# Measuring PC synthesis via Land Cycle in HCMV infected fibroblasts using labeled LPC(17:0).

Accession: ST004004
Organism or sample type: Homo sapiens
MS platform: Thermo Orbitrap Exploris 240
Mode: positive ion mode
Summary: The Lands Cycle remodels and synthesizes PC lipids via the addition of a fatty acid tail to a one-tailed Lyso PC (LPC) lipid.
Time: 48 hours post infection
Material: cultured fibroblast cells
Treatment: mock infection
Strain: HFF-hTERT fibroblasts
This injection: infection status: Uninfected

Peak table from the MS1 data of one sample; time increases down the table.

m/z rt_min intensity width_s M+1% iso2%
277.1797 11.83 6.6e4 38 - -
763.5598 11.83 4.8e4 5 - -
711.5469 11.84 3.7e5 5 46 24
760.6957 11.84 3.4e5 5 61 -
673.5913 11.84 8.8e4 3 - -
435.3216 11.84 5.3e4 48 - -
488.3005 11.84 4.9e4 10 - -
732.6647 11.85 2.6e5 5 62 -
992.8627 11.85 1.1e5 5 55 -
454.2280 11.85 5.0e4 15 - -
1006.8783 11.87 4.7e5 7 67 -
787.6031 11.87 4.7e4 6 - -
482.4284 11.87 4.7e4 14 - -
943.7140 11.88 9.0e4 6 - -
927.7395 11.89 2.6e5 7 65 -
869.6981 11.89 2.4e5 8 77 -
908.2565 11.89 5.1e4 9 - -
918.8470 11.91 6.5e5 8 65 -
810.7534 11.91 6.3e5 6 52 18
894.8471 11.91 3.9e5 5 56 18
890.8157 11.91 3.8e5 8 48 -
692.6336 11.91 3.8e5 5 60 -
772.6957 11.91 2.7e5 4 - -
789.5756 11.91 1.6e5 4 56 -
699.6068 11.91 1.6e5 4 43 -
815.7097 11.91 1.4e5 3 - -
731.6525 11.91 1.0e5 3 - -
728.6335 11.91 9.6e4 6 - -
575.5030 11.91 8.1e4 12 - -
852.8000 11.91 7.8e4 7 - -
610.4098 11.91 7.1e4 26 - -
573.4914 11.91 5.3e4 8 - -
443.1845 11.91 4.6e4 8 - -
697.5890 11.92 5.5e5 4 48 15
743.6440 11.92 4.5e5 4 47 -
776.7276 11.92 3.5e5 4 61 -
798.7112 11.92 2.9e5 5 75 -
371.3581 11.92 2.9e5 5 - -
773.6987 11.92 2.3e5 3 - -
1420.1896 11.92 2.3e5 3 93 -
930.8468 11.92 2.2e5 14 - -
886.7843 11.92 1.6e5 16 66 -
730.6492 11.92 1.3e5 5 - -
1365.2186 11.92 1.1e5 4 - -
467.1652 11.92 8.7e4 39 - -
713.5604 11.92 7.1e4 8 - -
806.5661 11.92 6.8e4 4 - -
442.2951 11.92 6.7e4 34 - -
302.3053 11.92 6.5e4 41 - -
762.2167 11.92 5.9e4 12 - -
462.2656 11.92 5.9e4 46 - -
768.7067 11.92 5.5e4 19 - -
756.6979 11.92 4.7e4 7 - -
1370.1739 11.94 3.0e5 4 85 -
678.6177 11.94 2.6e5 4 58 -
762.7114 11.94 2.3e5 5 76 -
683.5729 11.94 2.2e5 5 64 -
748.6955 11.94 1.6e5 5 54 -
1366.2222 11.94 1.6e5 3 - -
1332.1584 11.94 7.6e4 4 114 -
1061.8495 11.94 7.0e4 6 - -
517.2193 11.94 5.9e4 12 - -
736.6960 11.95 4.0e5 7 67 -
1320.1589 11.95 3.4e5 5 115 38
1315.2028 11.95 1.9e5 4 103 -
722.6803 11.95 1.3e5 7 50 -
1018.8783 11.95 7.0e4 4 - -
429.2401 11.95 6.6e4 76 - -
447.1560 11.95 6.2e4 24 - -
225.1961 11.95 6.0e4 9 - -
948.8001 11.96 6.5e5 7 75 27
687.5470 11.96 5.7e5 5 45 13
708.6646 11.96 4.1e5 6 49 -
1032.8943 11.96 3.0e5 7 63 -
1283.1458 11.96 2.2e5 3 - -
1282.1425 11.96 1.7e5 3 - -
931.8500 11.96 1.7e5 9 - -
1324.3677 11.96 1.6e5 3 - -
953.7557 11.96 1.4e5 7 72 -
693.6277 11.96 1.3e5 5 - -
649.5913 11.96 1.0e5 6 - -
429.1455 11.96 9.4e4 223 - -
973.8038 11.96 9.2e4 5 - -
628.6024 11.96 8.3e4 7 - -
490.3161 11.96 6.4e4 23 - -
577.5187 11.96 5.9e4 9 - -
551.3559 11.96 5.4e4 8 - -
633.5577 11.98 6.3e5 4 47 14
916.8312 11.98 5.5e5 7 68 -
712.6959 11.98 2.0e5 4 - -
1056.8937 11.98 8.7e4 7 - -
349.2947 11.98 7.3e4 14 - -
1309.1629 11.98 7.1e4 6 - -
559.4932 11.98 5.2e4 16 - -
920.8626 11.99 6.6e5 6 56 18
895.7136 11.99 4.4e5 7 72 14
841.7240 11.99 2.8e5 5 56 -
947.7275 11.99 1.0e5 6 - -
569.3665 11.99 8.6e4 145 - -
1145.8271 11.99 7.2e4 3 - -
470.3686 12.00 6.3e4 14 - -
1008.8940 12.02 5.1e5 7 79 26
929.7551 12.02 2.6e5 7 73 22
994.8783 12.02 1.4e5 6 84 -
503.4134 12.02 6.9e4 14 - -
945.7295 12.02 5.9e4 4 69 -
420.2462 12.02 5.0e4 11 - -
683.3183 12.03 7.9e4 45 - -
1646.4471 12.04 1.4e5 5 160 -
425.1741 12.04 1.2e5 32 - -
720.4100 12.04 5.9e4 12 - -
738.7117 12.06 6.7e5 5 55 18
737.5626 12.06 1.9e5 5 - -
724.6957 12.06 1.2e5 4 54 -
787.7146 12.06 1.1e5 4 - -
966.8470 12.06 9.7e4 12 97 -
312.3260 12.06 6.8e4 68 - -
697.6682 12.06 6.0e4 5 - -
927.8104 12.07 3.9e5 7 53 19
936.7996 12.07 1.2e5 4 45 -
696.6647 12.07 8.1e4 4 - -
915.8186 12.07 6.7e4 7 - -
702.3996 12.07 6.3e4 12 - -
799.7144 12.07 5.8e4 3 - -
435.3216 12.07 5.5e4 13 - -
661.4921 12.07 4.6e4 10 - -
921.7293 12.09 5.0e5 7 67 -
867.7398 12.09 2.5e5 6 74 26
812.7271 12.09 2.1e5 5 71 -
784.6954 12.09 2.0e5 4 48 -
1034.9095 12.09 1.9e5 9 90 -
974.8158 12.09 1.4e5 12 - -
769.6592 12.09 8.7e4 3 - -
973.7425 12.09 8.1e4 7 56 -
751.5608 12.09 7.0e4 18 - -
1058.9102 12.09 5.7e4 9 - -
763.5779 12.10 2.3e5 4 - -
912.7999 12.10 1.5e5 11 - -
1020.8940 12.10 7.8e4 8 - -
335.2791 12.10 6.0e4 26 - -
402.2082 12.10 5.7e4 6 - -
371.1012 12.10 5.0e4 19 - -
1360.3780 12.11 1.0e5 3 - -
956.7744 12.11 8.4e4 6 - -
563.4134 12.11 5.4e4 14 - -
894.8471 12.13 6.5e5 5 56 19
866.8157 12.13 4.0e5 4 51 -
845.6980 12.13 2.3e5 4 55 -
975.8190 12.13 1.4e5 9 - -
880.8313 12.13 1.3e5 7 71 -
725.3653 12.13 7.7e4 30 - -
349.2946 12.13 6.5e4 13 - -
703.5843 12.13 6.1e4 14 - -
379.1306 12.13 4.8e4 10 - -
955.7712 12.14 8.2e4 18 - -
472.2174 12.14 7.3e4 14 - -
730.6491 12.14 5.9e4 8 - -
626.2328 12.14 5.8e4 13 - -
913.8033 12.15 7.7e4 11 - -
355.0698 12.15 5.4e4 30 - -
774.7114 12.17 1.3e5 7 - -
704.6334 12.17 8.3e4 14 - -
579.4019 12.17 7.0e4 13 - -
681.4832 12.17 5.0e4 13 - -
762.7114 12.18 6.0e5 5 54 -
734.6803 12.18 4.3e5 5 50 -
713.5626 12.18 4.2e5 5 48 -
764.7283 12.18 1.9e5 5 - -
1372.1897 12.18 1.7e5 2 72 -
748.6954 12.18 1.4e5 7 46 -
893.7556 12.18 1.0e5 7 - -
706.6491 12.18 9.1e4 3 - -
766.5794 12.18 7.8e4 12 - -
974.9005 12.18 6.6e4 5 - -
888.7999 12.20 5.2e5 8 62 -
871.7136 12.20 4.1e5 6 63 -
680.6334 12.20 3.7e5 6 56 -
906.8467 12.20 2.9e5 6 - -
685.5889 12.20 2.2e5 7 59 -
765.7306 12.20 1.5e5 5 - -
675.6064 12.20 1.5e5 6 - -
1367.2347 12.20 1.3e5 3 - -
966.7526 12.20 6.5e4 4 - -
1317.2187 12.21 6.6e5 4 97 -
1480.3255 12.21 3.7e5 4 90 39
880.8467 12.21 2.2e5 4 60 -
698.6802 12.21 1.8e5 4 - -
1009.8970 12.21 1.6e5 6 - -
551.5032 12.21 1.4e5 10 - -
1306.2212 12.21 1.2e5 3 - -
578.5221 12.21 1.1e5 12 - -
1311.1777 12.21 1.1e5 3 - -
601.5220 12.21 9.2e4 21 - -
700.2517 12.21 6.6e4 51 - -
1250.1762 12.22 6.7e5 3 102 44
1351.2968 12.22 5.2e5 3 90 44
684.6646 12.22 5.2e5 4 51 -
1892.7892 12.22 5.1e5 3 55 -
712.6959 12.22 5.0e5 5 54 21
663.5472 12.22 4.3e5 6 48 -
1343.2342 12.22 2.6e5 4 85 56
1288.1316 12.22 2.5e5 3 85 39
938.8151 12.22 1.5e5 8 69 -
715.5601 12.22 1.3e5 4 - -
1037.8496 12.22 1.3e5 5 84 -
908.8784 12.22 1.1e5 3 - -
930.8611 12.22 7.9e4 4 - -
775.7146 12.22 6.9e4 8 - -
906.8111 12.22 6.7e4 4 - -
299.0616 12.22 6.5e4 33 - -
288.9218 12.22 6.5e4 19 - -
1348.1895 12.24 2.9e5 4 91 46
760.6957 12.24 2.1e5 5 69 -
739.5782 12.24 1.7e5 4 62 -
788.7267 12.24 1.5e5 6 - -
399.3663 12.24 5.8e4 8 - -
482.4280 12.25 6.5e4 6 - -
897.7293 12.26 3.7e5 8 65 -
1948.7730 12.26 2.2e5 4 126 104
1721.4666 12.26 2.1e5 4 110 -
1506.3408 12.26 1.6e5 4 100 -
1374.2065 12.26 1.2e5 3 - -
1000.8314 12.26 8.4e4 9 - -
1369.2496 12.28 1.8e5 3 77 52
467.2620 12.28 9.0e4 18 - -
577.5186 12.29 2.6e5 10 - -
287.2733 12.29 1.9e5 4 - -
1063.8651 12.29 1.7e5 7 98 49
949.7430 12.29 1.3e5 7 - -
724.6594 12.29 1.3e5 6 - -
803.5459 12.29 1.2e5 3 - -
393.2910 12.29 1.0e5 24 - -
1347.2523 12.29 9.0e4 6 - -
1969.8324 12.30 6.4e5 3 148 -
209.1172 12.30 6.3e5 17 - -
741.5760 12.30 5.9e5 6 54 24
1340.1632 12.30 5.9e5 4 74 38
1403.3288 12.30 5.1e5 5 107 59
724.6957 12.30 4.3e5 7 68 -
906.8621 12.30 4.2e5 5 60 -
1532.3563 12.30 3.4e5 7 107 55
243.2106 12.30 3.3e5 5 - -
682.6488 12.30 3.2e5 6 38 -
257.2263 12.30 2.4e5 5 - -
259.2419 12.30 2.3e5 5 - -
1392.1771 12.30 1.8e5 3 84 -
732.5513 12.30 1.8e5 6 - -
229.1950 12.30 1.4e5 4 - -
313.2888 12.30 1.4e5 5 - -
1362.2854 12.30 1.2e5 3 - -
625.2364 12.30 1.1e5 18 - -
531.4622 12.30 1.1e5 19 - -
617.4660 12.30 1.0e5 23 - -
219.2107 12.30 9.4e4 5 - -
386.3781 12.30 9.3e4 8 - -
217.1950 12.30 9.1e4 4 - -
769.6730 12.30 7.6e4 16 - -
559.4932 12.30 6.3e4 11 - -
695.6439 12.32 6.0e5 6 49 15
750.7114 12.32 4.6e5 6 61 -
651.6064 12.32 4.4e5 5 33 -
934.8950 12.32 2.7e5 4 73 -
731.5473 12.32 2.2e5 6 - -
735.5591 12.32 2.1e5 4 43 -
233.2263 12.32 1.8e5 3 - -
273.2576 12.32 1.4e5 7 - -
1058.9099 12.32 1.2e5 4 - -
929.8469 12.32 1.2e5 4 - -
663.6095 12.32 1.1e5 12 - -
928.8438 12.32 1.0e5 6 - -
215.1794 12.32 1.0e5 7 - -
470.3686 12.32 8.2e4 11 - -
415.2114 12.32 7.4e4 48 - -
758.5662 12.33 2.7e5 7 49 -
1358.2530 12.33 2.1e5 3 55 -
1357.2506 12.33 1.1e5 3 - -
966.7334 12.33 9.9e4 10 - -
532.4480 12.33 9.1e4 16 - -
661.4923 12.33 5.0e4 26 - -
922.8783 12.35 2.6e5 6 91 -
603.5345 12.35 2.0e5 10 41 -
288.9218 12.35 5.7e4 85 - -
790.7425 12.36 4.3e5 4 55 -
711.6043 12.36 3.9e5 5 62 -
1312.1897 12.36 3.6e5 4 102 53
1307.2342 12.36 2.2e5 6 114 -
1558.3717 12.36 1.4e5 7 107 -
1401.2229 12.36 1.0e5 5 - -
489.4153 12.36 8.9e4 55 - -
492.4259 12.36 8.2e4 72 - -
282.2790 12.36 7.1e4 53 - -
209.2012 12.36 6.8e4 50 - -
462.2657 12.36 6.1e4 80 - -
1010.9096 12.37 6.2e5 7 62 -
914.8151 12.37 3.4e5 7 56 -
930.8294 12.37 3.4e5 6 - -
931.7707 12.37 2.3e5 7 83 -
996.8942 12.37 1.9e5 6 40 -
976.8316 12.37 1.8e5 15 73 -
1350.2052 12.37 1.6e5 7 88 -
1345.2488 12.37 1.3e5 4 125 -
969.8664 12.37 1.1e5 10 - -
1060.9256 12.37 1.0e5 4 56 -
964.8309 12.37 9.6e4 11 - -
904.7434 12.37 9.0e4 38 - -
573.4400 12.37 6.5e4 27 - -
811.7571 12.37 5.7e4 45 - -
923.7449 12.39 6.3e5 6 57 17
740.7276 12.39 3.7e5 3 52 15
765.5935 12.39 2.1e5 4 - -
814.7426 12.39 2.1e5 4 56 -
656.6336 12.39 2.0e5 5 61 -
786.7111 12.39 1.7e5 4 65 -
975.7587 12.39 1.3e5 6 52 -
726.7117 12.39 1.2e5 8 - -
677.5627 12.39 1.1e5 3 - -
771.6749 12.39 9.8e4 3 - -
992.7490 12.39 7.4e4 5 - -
221.1172 12.40 8.1e4 447 - -
420.2189 12.40 5.6e4 21 - -
1338.2051 12.41 1.6e5 7 98 -
802.7427 12.41 1.3e5 4 65 -
723.6045 12.41 1.0e5 3 - -
429.0886 12.41 4.9e4 7 - -
465.2674 12.41 4.8e4 10 - -
736.6960 12.43 5.4e5 5 47 -
1036.9254 12.43 3.9e5 7 79 23
1376.2212 12.43 3.0e5 4 101 52
869.7554 12.43 2.9e5 7 75 29
721.6597 12.43 2.5e5 4 44 -
1371.2659 12.43 2.1e5 4 108 39
383.3672 12.43 1.8e5 7 28 -
906.8467 12.43 1.3e5 7 - -
708.6651 12.43 9.7e4 4 - -
1002.8473 12.43 9.5e4 7 81 -
767.5913 12.43 9.2e4 5 - -
784.5825 12.43 7.0e4 7 - -
764.7271 12.44 6.6e5 5 54 -
715.5784 12.44 5.9e5 6 62 -
957.7869 12.44 1.6e5 7 84 30
1364.2212 12.44 1.2e5 4 77 49
649.5892 12.44 1.1e5 4 - -
1022.9101 12.44 1.0e5 8 81 -
1333.2497 12.44 9.4e4 10 81 -
1089.8809 12.44 9.3e4 3 90 -
677.6225 12.44 8.7e4 4 - -
777.7304 12.44 8.1e4 11 - -
1053.8664 12.44 7.9e4 16 - -
751.5610 12.44 6.1e4 22 - -
678.3631 12.44 5.8e4 6 - -
762.5572 12.44 5.0e4 5 - -
940.8319 12.47 1.8e5 12 84 -
882.7889 12.47 1.1e5 6 47 -
1024.9249 12.47 9.1e4 6 - -
467.2211 12.47 7.4e4 57 - -
796.7379 12.47 5.3e4 14 - -
1796.4855 12.48 1.6e5 4 78 82
877.7244 12.48 9.3e4 44 - -
907.2579 12.50 8.3e4 12 60 -
974.9098 12.51 6.2e5 8 68 25
675.6046 12.51 3.8e5 6 44 -
895.7715 12.51 2.1e5 7 - -
754.7435 12.51 1.3e5 4 54 -
670.6494 12.51 1.2e5 4 53 -
854.7737 12.52 4.9e5 5 66 21
775.6355 12.52 3.9e5 5 58 18
791.6093 12.52 1.0e5 3 - -
840.7586 12.52 1.0e5 4 - -
812.7271 12.52 8.2e4 3 - -
906.2578 12.52 7.3e4 61 - -
725.6996 12.52 6.0e4 7 - -
797.6911 12.52 5.7e4 4 - -
682.6492 12.54 6.5e5 5 51 12
703.5781 12.54 1.1e5 8 64 -
766.7430 12.55 6.4e5 9 53 18
894.8470 12.55 4.8e5 5 53 19
873.7296 12.55 2.3e5 4 54 -
908.8628 12.55 2.2e5 6 59 -
998.9096 12.55 1.7e5 12 73 -
1062.9412 12.55 1.1e5 9 68 -
579.5346 12.55 8.5e4 9 - -
973.7241 12.55 7.3e4 12 74 -
1471.9056 12.55 6.1e4 3 - -
724.6962 12.55 5.9e4 7 - -
764.6391 12.55 4.7e4 12 - -
1012.9254 12.56 6.4e5 10 86 24
968.7689 12.56 1.8e5 13 58 -
1317.1150 12.56 1.3e5 26 93 97
1052.8632 12.56 1.2e5 13 - -
810.5981 12.56 4.8e4 7 - -
790.7426 12.58 6.0e5 5 65 -
741.5941 12.58 5.1e5 6 57 -
916.8314 12.58 3.5e5 8 58 -
933.7867 12.58 2.8e5 9 68 -
978.8473 12.58 2.4e5 12 78 -
747.6752 12.58 2.1e5 4 - -
776.7269 12.58 1.4e5 5 58 -
802.7426 12.58 1.4e5 4 75 -
949.7610 12.58 9.1e4 7 60 -
734.6805 12.58 7.3e4 3 - -
